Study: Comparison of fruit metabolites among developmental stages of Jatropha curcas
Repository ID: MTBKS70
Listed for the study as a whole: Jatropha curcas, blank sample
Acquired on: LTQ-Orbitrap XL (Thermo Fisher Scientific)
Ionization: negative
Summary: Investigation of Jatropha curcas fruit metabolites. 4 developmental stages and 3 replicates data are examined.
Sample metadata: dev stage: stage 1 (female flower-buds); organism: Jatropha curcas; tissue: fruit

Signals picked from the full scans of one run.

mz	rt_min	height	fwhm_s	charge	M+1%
899.180	22.16	5.7e5	12	1	42
494.093	22.16	4.2e5	7	1	18
881.213	22.16	2.8e5	8	1	54
1314.300	22.16	2.0e5	7	-	-
881.192	22.16	2.0e5	7	2	97
1097.242	22.16	1.5e5	8	2	123
311.056	22.19	1.2e6	13	1	17
341.066	22.19	4.5e5	13	1	20
1212.311	22.19	3.7e5	10	1	59
431.107	22.19	3.6e5	15	-	-
1254.313	22.19	2.4e5	7	-	-
431.085	22.19	2.4e5	10	-	-
431.115	22.19	2.1e5	12	-	-
521.093	22.19	1.9e5	13	-	-
1298.316	22.19	1.8e5	8	-	-
1083.172	22.22	2.6e5	15	1	50
441.197	22.25	7.9e5	8	1	15
925.203	22.25	4.7e5	8	1	45
541.249	22.25	4.6e5	15	1	23
981.083	22.30	6.0e5	14	1	54
1165.084	22.30	3.4e5	27	1	71
963.072	22.30	1.4e5	14	1	52
467.035	22.33	5.8e5	14	1	12
476.040	22.33	2.2e5	10	-	-
243.123	22.33	1.9e5	36	-	-
582.038	22.33	1.6e5	24	2	78
475.051	22.33	1.4e5	15	2	41
1017.207	22.33	1.4e5	8	1	52
951.073	22.36	2.9e5	56	-	-
559.035	22.36	2.8e5	12	2	49
377.181	22.36	2.3e5	9	-	-
407.192	22.39	8.8e5	9	1	15
543.040	22.39	8.1e5	31	2	60
550.030	22.39	4.4e5	10	2	55
443.168	22.39	4.4e5	9	1	20
756.301	22.39	3.7e5	9	1	35
570.067	22.39	3.3e5	19	-	-
395.192	22.39	3.3e5	10	1	21
587.150	22.39	2.8e5	17	1	30
627.160	22.39	2.5e5	9	1	22
787.098	22.39	2.4e5	25	-	-
1101.569	22.39	1.5e5	17	-	-
601.118	22.42	2.9e5	10	1	40
261.134	22.42	2.7e5	31	-	-
393.046	22.42	2.3e5	24	2	50
703.187	22.42	1.4e5	7	-	-
879.197	22.47	3.6e5	10	1	43
206.082	22.47	2.0e5	10	-	-
698.172	22.47	1.7e5	7	-	-
1343.292	22.47	1.6e5	7	-	-
483.069	22.50	1.1e6	10	1	22
796.202	22.50	9.3e5	10	1	38
667.061	22.50	6.3e5	10	1	31
979.344	22.50	5.7e5	7	1	54
861.245	22.50	5.4e5	8	1	36
510.088	22.50	2.8e5	10	1	21
931.169	22.50	1.8e5	7	-	-
1133.094	22.50	1.4e5	44	-	-
880.353	22.50	1.4e5	8	-	-
911.187	22.53	1.1e6	7	1	44
335.040	22.53	3.7e5	12	1	14
435.129	22.53	2.9e5	10	1	25
477.066	22.53	2.4e5	10	-	-
995.339	22.53	1.9e5	7	-	-
877.239	22.53	1.7e5	7	1	50
449.121	22.53	1.4e5	8	-	-
755.182	22.56	3.7e5	8	1	41
812.196	22.56	3.1e5	8	1	46
499.064	22.56	2.3e5	10	-	-
927.183	22.56	2.1e5	7	-	-
725.171	22.56	2.1e5	8	-	-
683.056	22.56	1.7e5	8	-	-
1179.099	22.58	1.0e6	10	1	51
461.108	22.58	4.0e5	9	1	15
431.155	22.58	3.8e5	8	-	-
393.176	22.58	2.7e5	9	1	29
201.113	22.58	1.8e5	14	-	-
629.041	22.58	1.7e5	10	2	63
1141.120	22.61	6.4e5	10	1	52
623.160	22.61	2.8e5	10	-	-
511.108	22.64	8.9e5	10	1	24
264.967	22.64	3.6e5	138	-	-
479.249	22.64	2.2e5	16	-	-
377.181	22.67	2.5e5	9	-	-
477.059	22.70	4.3e5	10	1	20
395.191	22.70	3.6e5	9	1	18
697.072	22.70	3.2e5	9	1	26
639.074	22.70	3.1e5	9	1	33
661.051	22.70	2.1e5	12	1	36
431.168	22.70	2.1e5	7	-	-
744.300	22.70	1.8e5	9	-	-
574.155	22.70	1.4e5	9	-	-
489.030	22.70	1.4e5	12	2	48
169.014	22.73	6.5e5	17	-	-
513.079	22.73	6.3e5	9	1	21
523.108	22.73	6.0e5	9	1	21
790.191	22.73	4.2e5	10	1	36
826.212	22.73	3.9e5	12	1	38
979.068	22.73	3.1e5	10	1	41
919.192	22.73	2.8e5	7	1	52
883.170	22.73	1.7e5	7	-	-
504.077	22.73	1.6e5	9	-	-
491.082	22.78	7.6e5	9	1	25
447.186	22.78	6.3e5	9	1	22
539.233	22.78	2.2e5	16	1	20
571.071	22.78	1.5e5	49	-	-
507.059	22.78	1.4e5	17	2	40
299.048	22.81	1.1e6	9	2	31
1365.598	22.81	2.8e5	9	1	58
1015.125	22.81	2.7e5	33	1	53
173.082	22.81	2.6e5	9	-	-
357.118	22.81	2.4e5	9	-	-
655.150	22.81	1.6e5	9	-	-
663.119	22.84	1.1e6	9	1	32
629.113	22.84	8.5e5	9	1	29
379.030	22.84	4.7e5	10	1	12
585.123	22.84	4.0e5	10	1	30
609.145	22.84	2.7e5	14	-	-
619.085	22.84	2.2e5	9	-	-
932.217	22.84	1.4e5	9	1	60
483.048	22.87	3.3e5	14	2	40
916.280	22.87	2.7e5	9	1	37
603.147	22.87	2.7e5	10	1	32
571.144	22.87	2.4e5	9	-	-
577.191	22.87	1.7e5	10	1	39
545.056	22.90	1.2e6	14	2	56
967.104	22.90	1.1e6	19	1	43
474.043	22.90	6.1e5	12	2	50
552.046	22.90	4.8e5	17	2	49
1091.119	22.90	3.8e5	12	1	56
755.181	22.90	3.1e5	7	1	43
435.186	22.90	3.0e5	10	-	-
266.964	22.90	2.7e5	59	-	-
549.254	22.90	2.2e5	10	1	24
577.082	22.90	1.8e5	7	-	-
1187.140	22.90	1.6e5	54	1	73
545.186	22.93	2.7e5	9	1	20
593.280	22.93	2.0e5	14	1	33
476.059	22.93	1.7e5	9	2	40
1105.099	22.96	1.2e6	19	1	54
981.083	22.96	2.1e5	14	-	-
593.066	22.96	1.5e5	28	2	44
577.285	22.96	1.4e5	12	-	-
737.134	22.99	1.2e6	9	1	36
561.139	22.99	8.8e5	10	1	29
315.087	22.99	6.0e5	9	1	16
479.249	22.99	4.0e5	10	1	16
567.207	22.99	3.4e5	10	1	29
749.098	22.99	3.1e5	12	1	40
784.238	22.99	3.1e5	10	1	57
471.105	22.99	2.7e5	9	1	30
481.134	22.99	2.6e5	10	-	-
595.296	22.99	2.5e5	9	-	-
201.113	22.99	2.4e5	10	-	-
594.248	22.99	2.2e5	10	1	30
395.191	22.99	2.2e5	10	-	-
345.097	22.99	1.6e5	10	-	-
655.098	22.99	1.6e5	9	-	-
633.108	23.02	9.9e5	10	1	32
399.129	23.02	4.3e5	8	1	24
227.129	23.02	2.7e5	14	-	-
1269.109	23.02	1.9e5	10	1	53
969.109	23.02	1.6e5	20	-	-
281.116	23.02	1.4e5	9	-	-
905.010	23.04	2.9e5	8	-	-
1207.015	23.04	2.1e5	7	1	55
1056.013	23.04	1.5e5	7	2	111
713.265	23.04	1.4e5	10	1	56
839.130	23.07	6.0e5	8	1	49
300.993	23.07	2.6e5	12	-	-
801.114	23.10	6.0e5	13	1	37
579.171	23.10	4.5e5	5	-	-
625.176	23.10	4.4e5	7	1	35
319.082	23.10	1.7e5	8	-	-
901.109	23.10	1.4e5	12	1	57
599.103	23.13	8.9e5	8	1	32
519.186	23.13	7.3e5	8	1	27
1181.168	23.13	1.8e5	8	1	81
868.295	23.13	1.7e5	8	-	-
821.192	23.13	1.7e5	6	-	-
555.163	23.13	1.6e5	8	-	-
357.134	23.13	1.5e5	8	-	-
507.113	23.15	1.1e6	8	1	20
167.035	23.15	8.6e5	13	1	9
782.222	23.15	3.9e5	16	1	47
197.045	23.15	3.5e5	15	-	-
287.077	23.15	2.7e5	13	-	-
343.082	23.15	2.0e5	13	-	-
653.082	23.15	1.5e5	13	-	-
941.233	23.15	1.4e5	8	-	-
867.234	23.18	1.2e6	10	1	45
883.228	23.18	1.2e6	8	1	45
313.071	23.18	6.1e5	15	1	19
751.114	23.18	5.6e5	11	1	40
728.158	23.18	3.5e5	8	2	77
1457.324	23.18	2.8e5	8	1	79
536.227	23.18	2.3e5	16	1	23
926.264	23.21	7.7e5	11	1	45
1027.270	23.21	5.9e5	8	1	49
600.158	23.21	5.3e5	6	2	57
485.085	23.21	5.3e5	10	1	24
613.132	23.21	5.1e5	10	1	29
577.657	23.21	5.1e5	8	-	-
797.124	23.21	4.8e5	10	1	40
866.237	23.21	4.7e5	6	2	96
1201.323	23.21	4.6e5	8	1	56
798.217	23.21	4.1e5	11	1	34
1155.317	23.21	3.8e5	6	1	89
669.077	23.21	3.3e5	10	1	28
802.213	23.21	3.1e5	6	2	66
1073.276	23.21	2.9e5	8	1	56
1017.239	23.21	2.9e5	6	2	100
899.223	23.21	1.9e5	6	-	-
512.103	23.21	1.5e5	10	-	-
475.217	23.26	3.9e5	11	1	21
539.056	23.26	1.9e5	8	2	51
469.090	23.26	1.7e5	15	-	-
1079.120	23.26	1.5e5	13	1	51
567.207	23.26	1.4e5	8	-	-
393.176	23.29	3.4e5	8	1	17
641.113	23.29	3.3e5	8	1	26
394.970	23.29	2.5e5	12	1	25
1137.265	23.29	2.0e5	10	1	50
585.123	23.29	1.6e5	12	1	34
603.097	23.32	6.3e5	10	1	23
491.045	23.32	5.0e5	12	2	39
217.108	23.32	4.1e5	10	1	10
601.118	23.32	2.0e5	9	1	29
983.098	23.34	1.1e6	14	1	42
545.128	23.34	5.2e5	9	1	29
1129.062	23.34	5.1e5	19	1	44
482.040	23.34	3.9e5	14	2	41
599.238	23.34	2.2e5	9	-	-
564.027	23.34	2.2e5	19	2	71
455.212	23.34	1.6e5	10	-	-
347.170	23.34	1.4e5	12	-	-
849.201	23.37	6.8e5	10	1	42
1161.088	23.37	6.0e5	17	1	53
545.056	23.37	3.0e5	26	-	-
580.040	23.37	2.8e5	15	1	30
1091.119	23.37	2.0e5	24	-	-
435.222	23.37	1.9e5	9	-	-
365.145	23.40	3.0e5	9	-	-
479.248	23.40	2.3e5	12	1	21
513.079	23.40	2.3e5	10	-	-
712.160	23.40	1.6e5	7	2	66
826.211	23.43	4.3e5	9	1	35
779.108	23.43	2.8e5	9	1	36
595.202	23.43	1.9e5	10	1	19
697.071	23.43	1.7e5	10	-	-
227.128	23.43	1.4e5	9	-	-
523.108	23.43	1.4e5	10	-	-
629.113	23.46	7.6e5	10	1	34
477.233	23.46	3.4e5	10	1	33
580.542	23.46	2.4e5	12	-	-
741.093	23.46	1.6e5	16	1	36
659.051	23.46	1.4e5	10	2	48
549.217	23.49	3.2e5	12	-	-
577.191	23.49	1.6e5	9	-	-
755.108	23.52	4.7e5	10	1	42
452.048	23.55	2.9e5	17	2	55
585.087	23.55	2.3e5	16	-	-
377.181	23.57	9.9e5	9	1	17
567.228	23.57	2.2e5	11	-	-
689.134	23.60	7.6e5	11	1	35
474.043	23.60	4.3e5	11	2	54
393.176	23.60	1.8e5	9	-	-
1448.787	23.60	1.7e5	62	-	-
713.265	23.60	1.6e5	9	-	-
641.113	23.63	4.8e5	9	1	33
483.048	23.63	2.4e5	12	2	41
633.108	23.66	2.4e5	9	1	40
687.119	23.66	1.9e5	9	1	35
431.097	23.69	5.2e5	14	1	24
355.103	23.69	1.9e5	10	-	-
143.071	23.72	2.0e5	10	-	-
245.139	23.72	1.6e5	14	-	-
955.212	23.72	1.6e5	7	-	-
303.108	23.72	1.5e5	8	-	-
171.066	23.72	1.5e5	10	-	-
796.201	23.75	1.1e6	8	1	36
483.069	23.75	7.9e5	8	1	22
667.061	23.75	6.0e5	8	1	29
749.098	23.75	5.8e5	10	1	41
510.088	23.75	2.3e5	8	-	-
307.085	23.75	1.9e5	8	-	-
585.124	23.75	1.8e5	8	1	25
659.124	23.77	4.0e5	10	1	31
475.217	23.77	3.3e5	10	1	23
565.191	23.77	2.3e5	10	1	28
493.097	23.77	2.0e5	15	1	23
284.032	23.77	1.8e5	8	-	-
819.306	23.77	1.5e5	7	-	-
1021.223	23.80	3.2e5	8	1	44
601.155	23.80	3.1e5	10	1	37
435.129	23.80	2.7e5	10	1	22
625.212	23.80	2.0e5	10	1	31
699.095	23.83	5.6e5	10	1	24
449.108	23.83	4.3e5	9	1	27
709.124	23.83	2.0e5	10	1	41
593.280	23.83	1.9e5	8	-	-
857.306	23.83	1.7e5	7	1	37
409.207	23.86	8.2e5	9	1	16
445.184	23.86	4.2e5	9	-	-
279.090	23.86	3.4e5	10	-	-
447.180	23.86	1.4e5	9	-	-
439.066	23.89	4.4e5	9	1	20
629.113	23.89	4.4e5	10	1	22
629.176	23.89	2.4e5	9	-	-
497.165	23.89	1.7e5	9	-	-
261.134	23.92	3.2e5	9	1	16
460.045	23.95	4.5e5	14	2	42
903.087	23.95	1.4e5	14	1	39
451.040	23.98	9.8e5	17	2	39
163.040	23.98	4.7e5	11	-	-
957.075	23.98	2.3e5	12	1	54
479.118	24.00	7.5e5	9	1	23
287.149	24.00	4.2e5	11	-	-
403.160	24.00	2.5e5	21	1	22
907.118	24.00	2.1e5	9	1	40
738.087	24.00	2.0e5	9	2	54
453.055	24.00	1.9e5	11	2	28
271.061	24.00	1.8e5	9	-	-
433.113	24.03	5.1e5	9	1	27
764.211	24.03	2.5e5	9	1	44
427.160	24.06	5.5e5	11	1	21
463.254	24.06	3.4e5	11	-	-
541.191	24.06	2.5e5	16	1	33
609.123	24.06	2.1e5	9	1	33
409.207	24.09	1.2e6	9	1	18
758.316	24.09	7.7e5	9	1	32
445.183	24.09	7.1e5	9	1	15
450.993	24.09	4.7e5	14	1	26
629.176	24.09	3.7e5	11	1	29
625.270	24.09	1.6e5	9	-	-
645.288	24.09	1.5e5	14	-	-
929.366	24.09	1.4e5	7	-	-
449.108	24.12	1.1e6	9	1	17
780.206	24.12	2.4e5	9	1	41
951.108	24.12	2.3e5	11	1	38
625.212	24.12	1.7e5	9	-	-
495.113	24.12	1.5e5	9	-	-
1161.088	24.15	6.5e5	12	1	56
580.040	24.15	3.8e5	11	2	55
303.144	24.18	2.8e5	9	-	-
347.134	24.18	2.1e5	9	-	-
962.496	24.18	1.4e5	30	-	-
221.066	24.18	1.4e5	9	-	-
617.113	24.21	1.1e6	9	1	30
861.186	24.21	2.8e5	11	1	58
754.124	24.21	2.1e5	9	1	42
355.103	24.21	2.0e5	9	-	-
257.139	24.21	1.6e5	9	-	-
489.030	24.24	3.8e5	10	2	43
527.188	24.24	3.4e5	9	-	-
419.191	24.24	2.2e5	7	-	-
477.233	24.24	1.7e5	9	-	-
593.092	24.24	1.4e5	16	1	30
741.223	24.27	3.9e5	9	1	44
853.275	24.30	1.9e5	9	1	47
625.144	24.33	9.5e5	12	1	27
349.056	24.33	7.4e5	12	1	19
652.159	24.33	5.1e5	12	1	31
607.108	24.33	3.2e5	8	1	32
133.014	24.33	2.6e5	191	-	-
261.134	24.33	2.4e5	10	-	-
285.040	24.33	2.1e5	10	-	-
1235.501	24.33	1.8e5	12	1	55
433.113	24.33	1.6e5	12	1	23
468.171	24.35	8.2e5	8	1	19
665.243	24.35	6.6e5	8	1	35
101.024	24.35	3.7e5	59	-	-
125.024	24.35	3.5e5	12	-	-
523.019	24.35	3.1e5	12	1	24
405.185	24.35	2.0e5	10	-	-
405.166	24.35	2.0e5	7	-	-
585.239	24.35	1.9e5	12	1	26
366.046	24.35	1.5e5	15	-	-
339.027	24.35	1.5e5	10	-	-
474.061	24.35	1.5e5	8	-	-
1071.427	24.35	1.4e5	8	1	68
495.170	24.35	1.4e5	8	-	-
989.290	24.38	2.0e5	8	1	56
849.201	24.38	2.0e5	10	1	47
583.108	24.41	1.3e6	9	1	26
461.238	24.41	2.9e5	14	1	28
723.170	24.41	2.1e5	9	1	40
143.035	24.41	1.7e5	220	-	-
575.118	24.44	1.9e5	9	-	-
528.256	24.44	1.7e5	17	1	28
481.134	24.47	6.6e5	9	1	24
529.191	24.47	5.6e5	9	1	28
435.128	24.47	2.0e5	9	-	-
472.045	24.47	1.4e5	12	-	-
377.050	24.50	7.7e5	10	2	41
791.084	24.50	5.2e5	9	1	32
523.238	24.50	3.5e5	9	1	20
169.014	24.50	3.4e5	161	-	-
453.055	24.50	3.3e5	10	-	-
907.119	24.50	2.5e5	9	-	-
